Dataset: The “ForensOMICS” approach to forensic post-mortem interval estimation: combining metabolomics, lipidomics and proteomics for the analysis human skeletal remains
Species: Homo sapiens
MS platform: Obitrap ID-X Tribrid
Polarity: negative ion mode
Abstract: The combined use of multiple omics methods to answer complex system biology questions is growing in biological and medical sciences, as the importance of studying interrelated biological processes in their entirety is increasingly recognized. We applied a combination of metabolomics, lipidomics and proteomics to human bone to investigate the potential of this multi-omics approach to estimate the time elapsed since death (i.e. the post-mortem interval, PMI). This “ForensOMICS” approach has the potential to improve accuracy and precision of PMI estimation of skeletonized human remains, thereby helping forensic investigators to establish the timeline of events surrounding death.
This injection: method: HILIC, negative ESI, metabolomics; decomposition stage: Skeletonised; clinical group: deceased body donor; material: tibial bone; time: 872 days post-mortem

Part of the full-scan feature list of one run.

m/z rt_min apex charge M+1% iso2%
397.167 2.01 5.3e5 1 30 -
651.460 2.01 4.0e5 1 30 -
613.502 2.02 2.2e7 1 39 9
388.251 2.02 8.8e6 1 22 3
635.484 2.02 5.2e6 1 47 -
600.425 2.02 1.5e6 1 42 10
363.252 2.02 1.2e6 1 25 -
582.444 2.02 9.3e5 - - -
624.482 2.02 7.8e5 - - -
703.471 2.02 6.3e5 1 56 -
374.268 2.02 4.8e5 - - -
639.464 2.02 3.7e5 - - -
597.508 2.03 1.9e7 - - -
957.729 2.03 3.9e5 - - -
598.511 2.06 7.1e6 - - -
619.492 2.06 4.9e6 1 41 -
623.450 2.06 4.2e6 - - -
581.440 2.06 2.3e6 - - -
605.480 2.06 1.7e6 1 40 -
469.351 2.06 6.3e5 1 33 -
687.476 2.06 5.8e5 - - -
615.009 2.06 5.6e5 - - -
566.419 2.06 5.5e5 1 47 -
395.315 2.06 5.3e5 1 24 -
639.518 2.06 3.9e5 - - -
447.309 2.06 3.7e5 - - -
531.352 2.06 3.6e5 - - -
473.281 2.07 4.7e6 1 35 6
586.446 2.07 4.0e6 1 39 10
400.284 2.07 3.3e6 1 27 3
584.430 2.07 1.3e6 1 42 -
773.546 2.07 9.5e5 1 50 11
647.522 2.07 9.4e5 1 38 -
700.550 2.07 5.5e5 1 55 27
468.368 2.07 4.9e5 1 28 -
364.284 2.07 4.4e5 - - -
576.407 2.07 4.2e5 1 38 -
624.524 2.07 3.9e5 - - -
425.256 2.07 3.7e5 - - -
362.253 2.09 4.0e5 - - -
638.482 2.09 3.3e5 - - -
599.523 2.09 9.1e7 1 40 9
621.505 2.09 1.4e7 1 40 9
568.435 2.09 2.4e6 1 42 -
943.752 2.09 1.1e6 1 64 22
367.245 2.10 1.0e7 1 22 -
689.492 2.10 1.9e6 1 42 12
435.232 2.10 1.1e6 - - -
757.479 2.10 4.0e5 - - -
675.442 2.10 3.7e5 1 40 -
570.450 2.11 7.3e6 1 39 7
426.299 2.11 4.2e6 1 29 5
366.300 2.11 3.2e6 1 26 -
631.531 2.11 3.1e6 1 45 12
489.276 2.11 2.8e6 1 39 6
378.300 2.11 2.5e6 1 25 -
641.534 2.11 1.7e6 1 46 10
399.182 2.11 1.5e6 1 32 -
612.460 2.11 1.4e6 1 34 -
637.480 2.11 1.1e6 - - -
666.565 2.11 1.1e6 1 39 16
484.308 2.11 8.7e5 - - -
726.565 2.11 7.1e5 1 53 20
590.423 2.11 5.8e5 1 38 -
745.617 2.11 5.1e5 - - -
678.565 2.11 5.1e5 1 37 -
663.516 2.11 4.7e5 - - -
384.235 2.11 3.5e5 - - -
383.219 2.12 7.7e5 1 21 12
929.703 2.13 3.7e5 1 59 -
664.515 2.13 3.6e5 - - -
1011.739 2.13 3.4e5 1 67 24
481.352 2.14 5.8e5 1 30 -
652.550 2.14 5.6e5 - - -
397.294 2.14 3.5e5 1 25 -
609.471 2.15 1.3e7 - - -
352.284 2.15 1.7e6 1 27 -
596.466 2.15 1.0e6 1 38 6
357.216 2.15 4.3e5 - - -
392.315 2.16 2.7e6 1 26 -
625.538 2.16 1.2e6 1 36 9
396.346 2.16 9.6e5 1 27 -
692.581 2.16 5.8e5 1 40 27
931.717 2.16 4.2e5 1 57 -
452.373 2.16 3.4e5 1 26 -
932.531 2.19 3.6e5 - - -
659.115 2.19 3.5e5 1 45 46
645.447 2.19 3.5e5 - - -
396.310 2.21 4.2e5 1 30 -
423.310 2.21 3.8e5 1 37 -
610.474 2.23 5.3e6 - - -
419.049 2.23 5.4e5 1 32 23
411.310 2.24 7.5e5 - - -
449.326 2.24 5.8e5 1 28 -
426.320 2.25 1.1e6 1 22 -
357.299 2.25 7.8e5 1 22 -
677.458 2.25 7.3e5 1 38 -
410.362 2.25 5.5e5 1 26 -
402.299 2.25 3.5e5 - - -
428.315 2.30 4.4e6 1 31 4
437.325 2.31 1.2e6 1 27 -
410.326 2.31 1.1e6 1 32 -
369.299 2.31 7.6e5 1 19 -
659.505 2.32 7.4e5 - - -
512.282 2.32 3.4e5 1 32 -
414.321 2.33 5.9e5 - - -
507.120 2.34 3.7e5 1 52 30
380.315 2.35 4.4e6 1 27 3
353.304 2.35 6.0e5 1 17 -
424.378 2.35 4.0e5 1 27 -
416.292 2.35 3.6e5 1 36 37
660.509 2.35 3.5e5 - - -
377.141 2.36 1.1e6 1 26 -
509.383 2.36 6.9e5 - - -
423.346 2.36 6.4e5 1 24 -
368.315 2.36 5.1e5 1 29 -
398.326 2.36 4.2e5 1 22 -
394.331 2.37 8.8e6 1 29 4
393.299 2.37 7.0e5 1 26 -
462.319 2.37 5.2e5 1 35 -
554.440 2.38 4.9e5 - - -
579.383 2.38 3.6e5 1 40 -
447.062 2.39 3.8e5 1 33 26
733.134 2.39 3.5e5 1 74 55
611.486 2.40 7.0e6 1 42 9
726.605 2.40 4.9e5 1 46 19
446.326 2.40 4.3e5 - - -
666.529 2.41 6.0e5 - - -
701.424 2.41 5.7e5 1 54 20
679.474 2.41 4.5e5 1 53 -
583.455 2.41 4.3e5 - - -
550.482 2.41 3.9e5 1 40 -
655.419 2.41 3.7e5 1 50 -
428.336 2.43 2.0e6 1 24 4
367.284 2.43 5.0e5 - - -
424.342 2.43 4.6e5 1 23 -
580.456 2.44 4.0e6 1 35 6
567.461 2.44 1.3e6 1 40 11
535.399 2.44 7.2e5 1 45 -
402.312 2.44 4.0e5 1 24 27
403.156 2.44 3.7e5 1 27 -
425.325 2.46 3.2e6 1 26 4
451.341 2.46 2.1e6 1 31 -
412.341 2.46 1.5e6 1 26 -
749.592 2.46 5.7e5 1 49 19
496.435 2.46 5.4e5 1 38 -
573.450 2.46 4.5e5 - - -
635.505 2.47 3.4e6 1 44 -
408.346 2.47 2.5e6 1 24 -
438.393 2.47 9.6e5 1 25 -
371.219 2.47 8.7e5 1 21 -
488.282 2.47 7.0e5 1 28 -
467.336 2.47 5.8e5 - - -
419.317 2.47 5.5e5 1 27 -
482.384 2.47 4.4e5 1 42 -
479.329 2.47 3.6e5 1 38 -
607.475 2.48 3.1e6 1 34 -
363.289 2.48 5.4e5 1 26 -
400.341 2.49 3.6e5 1 36 -
479.372 2.50 4.6e5 - - -
353.141 2.51 2.0e6 1 25 -
407.315 2.51 1.6e6 1 29 -
622.467 2.51 5.8e5 - - -
633.486 2.51 5.8e5 1 52 -
587.430 2.51 5.0e5 - - -
439.305 2.51 5.0e5 - - -
507.440 2.51 3.5e5 1 39 -
606.472 2.52 7.5e6 - - -
469.352 2.52 4.9e6 1 30 -
452.373 2.52 9.1e5 1 25 -
533.456 2.52 6.3e5 1 37 -
658.397 2.52 5.5e5 1 52 19
583.471 2.52 4.0e5 - - -
397.234 2.52 3.4e5 1 23 -
511.398 2.53 3.5e6 1 29 -
661.521 2.53 1.2e6 1 49 15
423.310 2.53 1.1e6 1 26 -
576.498 2.53 4.6e5 - - -
599.450 2.53 3.8e5 1 40 -
377.271 2.54 2.1e7 1 23 3
593.476 2.54 6.1e6 1 40 -
405.266 2.54 3.7e6 1 22 3
381.299 2.54 2.1e6 1 27 3
465.356 2.54 1.6e6 1 33 -
413.325 2.54 1.3e6 1 26 -
397.330 2.54 7.8e5 1 24 -
597.503 2.54 5.9e5 1 45 -
507.415 2.54 4.3e5 1 45 -
659.501 2.54 4.0e5 1 43 -
387.285 2.54 4.0e5 1 26 -
771.615 2.54 3.9e5 1 61 -
493.355 2.54 3.6e5 - - -
524.334 2.55 3.3e5 - - -
439.341 2.56 2.3e7 1 27 4
433.330 2.56 3.4e6 1 27 2
623.450 2.56 1.1e6 1 44 -
409.342 2.56 5.7e5 1 24 -
379.156 2.57 3.3e6 1 26 4
611.505 2.57 2.0e6 1 43 -
499.362 2.57 1.1e6 - - -
544.311 2.57 6.1e5 1 48 -
365.304 2.57 5.9e5 1 28 -
588.264 2.57 3.7e5 1 34 -
559.471 2.58 1.5e7 1 40 8
464.282 2.58 5.0e5 1 25 -
650.607 2.58 3.3e5 1 62 -
416.373 2.59 6.7e6 1 26 5
381.336 2.59 6.6e5 1 17 -
379.278 2.59 4.0e5 - - -
414.357 2.60 1.1e6 1 27 -
463.341 2.61 6.7e6 1 32 -
372.274 2.61 1.8e6 1 22 -
422.362 2.61 1.3e6 1 29 -
379.320 2.61 5.0e5 1 30 -
483.367 2.61 4.7e5 1 21 -
425.362 2.61 4.6e5 - - -
526.349 2.61 4.5e5 1 37 -
436.282 2.61 4.0e5 1 26 -
377.303 2.61 3.5e5 1 25 -
537.414 2.62 6.4e6 1 35 -
353.182 2.62 4.0e6 1 23 20
624.482 2.62 1.1e6 1 24 -
352.188 2.62 1.1e6 - - -
351.185 2.62 1.1e6 - - -
419.351 2.62 9.0e5 1 26 -
421.330 2.62 3.7e5 1 31 -
552.461 2.62 3.7e5 1 38 -
564.461 2.62 3.6e5 - - -
683.458 2.62 3.4e5 1 49 73
395.315 2.63 4.0e6 1 27 4
581.138 2.63 9.5e5 1 50 35
499.283 2.63 3.7e5 1 23 -
585.487 2.63 3.5e5 1 48 -
594.508 2.64 4.9e5 - - -
387.161 2.65 5.1e5 1 19 99
590.477 2.65 4.0e5 - - -
727.589 2.65 3.4e5 1 42 -
369.239 2.66 3.3e5 1 27 -
513.378 2.67 3.4e5 1 40 -
637.520 2.67 3.4e5 1 46 20
367.157 2.68 3.6e5 1 28 -
578.513 2.69 7.5e5 1 40 10
394.261 2.69 4.3e5 - - -
671.483 2.75 7.8e5 1 41 -
628.441 2.76 1.4e6 1 40 13
644.464 2.76 1.1e6 1 37 38
627.437 2.76 7.8e5 - - -
654.456 2.76 7.6e5 1 50 16
601.422 2.77 1.3e6 1 55 40
367.242 2.77 9.4e5 - - -
595.492 2.78 4.0e6 1 41 -
582.472 2.78 6.4e5 1 39 -
608.487 2.79 1.7e7 1 33 6
589.445 2.79 3.5e6 - - -
663.536 2.79 1.5e6 1 54 15
425.337 2.79 7.5e5 1 26 -
897.717 2.79 4.2e5 1 67 26
453.357 2.80 3.6e6 1 31 -
563.430 2.80 1.7e6 1 40 -
400.305 2.80 4.9e5 1 27 -
741.604 2.80 3.8e5 1 45 -
355.157 2.81 3.8e6 1 23 2
439.352 2.81 5.9e5 1 27 -
465.302 2.82 6.2e6 1 28 4
409.330 2.82 5.4e6 1 27 4
511.471 2.83 1.7e6 1 30 6
587.505 2.83 6.8e5 1 40 -
436.378 2.85 6.4e5 - - -
676.475 2.85 5.6e5 - - -
701.419 2.85 5.5e5 - - -
377.271 2.86 2.1e7 1 24 2
537.487 2.86 3.2e6 1 38 10
590.448 2.86 1.5e6 - - -
544.311 2.86 5.7e5 1 35 13
795.422 2.86 4.8e5 1 42 17
639.460 2.86 3.3e5 - - -
467.372 2.86 3.2e6 1 31 5
643.459 2.86 4.7e5 - - -
923.733 2.86 4.5e5 1 73 -
727.435 2.87 1.2e6 - - -
623.506 2.87 4.8e5 - - -
677.458 2.87 4.3e5 - - -
580.529 2.88 3.5e5 1 53 -
659.448 2.89 4.4e6 1 41 12
622.503 2.91 1.1e6 - - -
728.439 2.91 5.5e5 1 26 -
455.347 2.91 4.0e5 1 31 -
1183.928 2.92 7.8e5 1 75 -
381.172 2.93 3.6e6 - - -
613.520 2.93 3.5e6 1 47 11
627.481 2.93 1.6e6 - - -
405.266 2.93 1.2e6 1 20 -
370.295 2.93 1.1e6 1 24 -
585.485 2.93 7.8e5 1 40 -
641.515 2.93 5.1e5 1 42 22
494.292 2.93 4.4e5 1 30 -
411.205 2.93 4.2e5 1 26 -
357.278 2.93 4.1e5 1 29 -
417.222 2.93 3.8e5 1 27 -
606.544 2.93 3.7e5 1 27 -
727.607 2.93 3.6e5 1 61 20
563.502 2.94 4.6e7 1 40 8
466.298 2.95 5.4e5 - - -
539.430 2.96 6.7e6 1 37 7
589.518 2.96 1.8e6 1 42 -
382.174 2.96 9.8e5 1 13 -
628.485 2.96 6.8e5 1 26 -
553.445 2.96 5.8e5 1 34 -
457.388 2.96 4.4e5 1 35 -
583.455 2.96 3.6e5 - - -
609.470 2.97 4.3e6 - - -
633.432 2.97 2.1e6 1 44 -
1131.897 2.97 6.7e5 - - -
551.430 2.97 4.0e5 - - -
657.155 2.98 7.3e5 1 42 20
636.518 2.98 4.3e5 - - -
573.450 2.99 2.0e6 1 40 -
655.157 2.99 1.7e6 - - -
493.388 2.99 3.7e5 - - -
648.518 3.00 2.4e6 1 41 10
610.474 3.00 1.8e6 - - -
423.346 3.00 8.3e5 1 30 -
495.403 3.00 6.4e5 1 39 -
565.445 3.01 3.9e7 1 36 -
615.460 3.01 1.9e6 1 48 -
579.461 3.01 1.4e6 1 49 -
557.456 3.01 1.1e6 1 44 -
633.471 3.01 7.9e5 1 47 -
537.378 3.01 7.6e5 1 31 -
384.310 3.01 5.0e5 1 26 -
592.490 3.02 1.2e6 1 26 -
1157.913 3.02 1.1e6 1 72 -
521.419 3.02 8.0e5 1 35 -
636.484 3.02 5.7e5 1 20 -
1132.900 3.02 5.0e5 1 39 -
639.536 3.02 3.4e5 1 48 -
591.461 3.03 4.4e7 1 39 -
656.157 3.03 9.3e5 - - -
549.450 3.03 8.6e5 1 43 7
571.434 3.03 6.8e5 1 42 -
641.476 3.03 4.9e5 1 44 -
370.273 3.03 4.9e5 1 27 -
635.486 3.03 4.1e5 - - -
601.422 3.04 2.5e6 1 44 34
367.242 3.04 9.6e5 1 24 35
776.511 3.04 3.4e5 1 41 -
627.437 3.05 4.0e6 - - -
628.441 3.05 3.4e6 1 49 15
394.261 3.06 4.4e5 - - -
369.172 3.08 7.0e5 1 23 -
654.456 3.09 3.2e6 1 44 -
1159.923 3.09 4.5e5 1 65 -
395.188 3.12 4.3e5 1 27 -
1185.943 3.17 9.9e5 1 72 -
622.503 3.17 5.1e5 1 41 -
751.443 3.17 5.0e5 1 60 -
423.346 3.24 4.4e5 1 29 -
521.383 3.26 7.4e5 1 35 -
595.483 3.29 6.2e6 - - -
575.466 3.29 3.2e6 1 39 -
1187.959 3.29 2.7e6 1 67 28
678.492 3.29 5.6e5 1 44 -
707.469 3.29 5.1e5 1 45 12
693.401 3.29 5.0e5 1 53 14
753.459 3.30 1.4e6 1 59 19
691.446 3.30 4.0e5 1 37 17
593.431 3.30 3.8e5 1 39 -
678.454 3.31 3.6e5 1 45 28
656.472 3.32 5.1e6 1 39 11
629.453 3.33 5.8e6 1 44 34
778.527 3.34 6.3e5 1 48 17
593.476 3.35 7.3e7 1 40 -
383.188 3.35 4.5e6 - - -
573.450 3.35 1.9e6 1 42 -
615.536 3.35 9.3e5 1 50 18
729.451 3.35 8.4e5 1 46 -
648.519 3.35 6.8e5 1 44 -
925.750 3.35 6.7e5 1 68 29
586.446 3.35 4.7e5 1 43 -
661.464 3.36 3.2e6 1 40 11
636.484 3.36 3.7e5 - - -
439.352 3.36 3.6e5 1 29 -
797.438 3.36 3.4e5 1 49 -
579.461 3.37 1.3e6 - - -
619.491 3.37 1.3e6 1 49 -
547.435 3.37 1.2e6 1 36 -
525.378 3.37 6.8e5 1 34 7
643.492 3.37 6.7e5 1 48 -
377.271 3.38 1.2e7 1 25 4
650.534 3.38 8.7e6 1 44 11
567.534 3.38 3.6e6 1 40 10
384.190 3.38 1.4e6 - - -
617.476 3.38 1.4e6 - - -
479.372 3.38 9.6e5 1 34 -
544.311 3.38 4.1e5 - - -
593.548 3.39 1.9e6 1 37 10
457.388 3.40 7.5e5 1 31 -
355.284 3.40 3.7e5 - - -
551.466 3.41 2.0e6 1 37 8
618.479 3.41 5.4e5 - - -
